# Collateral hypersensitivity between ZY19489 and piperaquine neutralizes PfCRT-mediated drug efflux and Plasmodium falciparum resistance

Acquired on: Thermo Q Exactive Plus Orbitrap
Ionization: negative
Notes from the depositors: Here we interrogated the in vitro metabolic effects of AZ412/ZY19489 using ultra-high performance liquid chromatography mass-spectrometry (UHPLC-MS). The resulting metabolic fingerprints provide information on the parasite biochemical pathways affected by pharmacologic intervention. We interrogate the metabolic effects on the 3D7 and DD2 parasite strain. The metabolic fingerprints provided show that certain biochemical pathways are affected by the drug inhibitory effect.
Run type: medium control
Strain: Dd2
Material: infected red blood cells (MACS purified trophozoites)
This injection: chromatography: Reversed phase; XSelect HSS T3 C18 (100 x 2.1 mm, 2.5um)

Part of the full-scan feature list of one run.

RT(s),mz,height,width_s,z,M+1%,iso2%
1321,745.651,1.5e5,6,1,48,-
1321,471.335,8.9e4,7,1,32,-
1321,518.403,7.8e4,5,-,-,-
1321,304.229,5.9e5,6,1,21,-
1321,483.345,4.3e5,7,1,26,-
1321,519.400,1.7e5,5,1,29,-
1321,509.362,9.8e4,10,1,28,-
1322,459.337,3.0e5,5,1,28,28
1322,339.302,2.6e5,7,1,21,-
1322,403.319,1.2e5,23,-,-,-
1322,389.259,7.0e4,20,-,-,-
1323,428.314,1.4e5,8,-,-,-
1323,416.302,6.2e4,7,-,-,-
1324,425.259,1.1e5,5,-,-,-
1324,340.250,8.2e4,13,-,-,-
1324,459.325,7.5e4,9,-,-,-
1324,413.304,5.2e5,7,1,24,-
1325,556.471,7.4e4,19,-,-,-
1326,359.292,1.4e5,17,1,18,-
1326,421.321,8.4e4,6,-,-,-
1326,447.362,8.0e4,6,-,-,-
1326,427.319,1.5e5,14,1,25,-
1326,408.313,1.1e5,6,1,23,-
1326,529.342,9.3e4,10,1,30,-
1326,335.271,8.7e4,21,-,-,-
1326,414.287,8.6e4,7,-,-,-
1326,578.491,8.5e4,21,-,-,-
1326,496.376,6.3e4,6,-,-,-
1326,553.387,6.2e4,11,-,-,-
1327,297.244,1.4e5,6,1,19,-
1327,412.308,1.1e5,13,1,24,-
1327,460.377,7.3e4,7,-,-,-
1327,433.358,4.5e5,8,1,27,31
1327,443.386,2.2e5,7,1,28,-
1327,397.381,8.9e4,7,1,33,-
1329,382.297,4.3e5,6,1,24,-
1329,596.575,1.2e5,9,1,42,-
1330,554.491,2.1e5,17,1,36,-
1332,431.342,3.1e5,10,1,25,30
1332,469.402,2.9e5,7,1,28,18
1332,521.397,1.7e5,7,1,27,-
1332,346.240,1.4e5,6,1,22,-
1332,465.347,1.0e5,8,1,25,-
1332,395.365,6.8e4,9,-,-,-
1332,470.397,1.9e5,7,1,28,-
1332,327.255,1.7e5,15,-,-,-
1332,501.356,1.6e5,6,1,26,15
1332,477.311,1.4e5,6,1,26,31
1333,537.392,1.1e5,12,1,33,-
1333,513.347,7.6e4,10,1,32,-
1333,406.345,6.9e4,10,-,-,-
1334,476.280,2.5e5,7,1,24,31
1334,514.379,1.0e5,9,1,36,30
1334,427.355,7.0e4,15,-,-,-
1334,351.222,1.9e5,5,1,19,-
1334,500.324,8.2e4,7,-,-,-
1334,590.468,6.4e4,12,1,38,-
1335,485.361,3.7e5,7,1,26,7
1335,455.350,2.7e5,7,1,25,12
1335,431.306,1.5e5,6,1,22,25
1336,528.475,1.6e5,10,1,33,-
1336,533.373,8.9e4,8,-,-,-
1336,299.260,7.2e4,6,-,-,-
1337,317.213,1.9e5,15,1,25,-
1337,526.459,1.5e5,13,1,32,-
1338,338.271,2.0e5,6,1,22,-
1339,321.211,3.3e5,5,1,17,-
1339,498.355,1.5e5,6,1,27,-
1340,485.350,2.1e5,7,-,-,-
1340,561.407,9.8e4,5,-,-,-
1340,474.311,7.6e4,6,-,-,-
1340,533.415,3.9e5,6,1,26,-
1340,855.789,3.5e5,4,1,52,18
1340,759.667,3.2e5,6,1,49,12
1340,523.379,2.6e5,7,1,26,-
1340,532.419,2.0e5,6,-,-,-
1340,481.402,1.9e5,16,1,31,-
1340,877.771,1.7e5,5,1,53,-
1340,493.400,1.1e5,7,1,23,-
1340,525.367,6.7e4,6,-,-,-
1340,625.337,6.4e4,6,-,-,-
1341,463.368,8.4e4,6,-,-,-
1341,773.682,7.1e4,6,1,55,-
1342,363.222,3.8e5,5,1,18,-
1342,286.239,1.5e5,7,1,19,-
1342,297.244,1.3e5,7,1,21,-
1342,502.415,8.1e4,11,-,-,-
1342,783.696,7.5e4,5,1,51,-
1342,560.411,7.1e4,5,-,-,-
1342,529.342,9.5e4,7,1,31,-
1342,427.404,7.8e4,7,-,-,-
1343,472.413,8.5e4,7,-,-,-
1345,414.287,2.0e5,7,1,28,-
1345,455.423,3.1e5,6,1,30,-
1346,482.397,1.9e5,6,-,-,-
1346,458.353,1.1e5,7,1,23,30
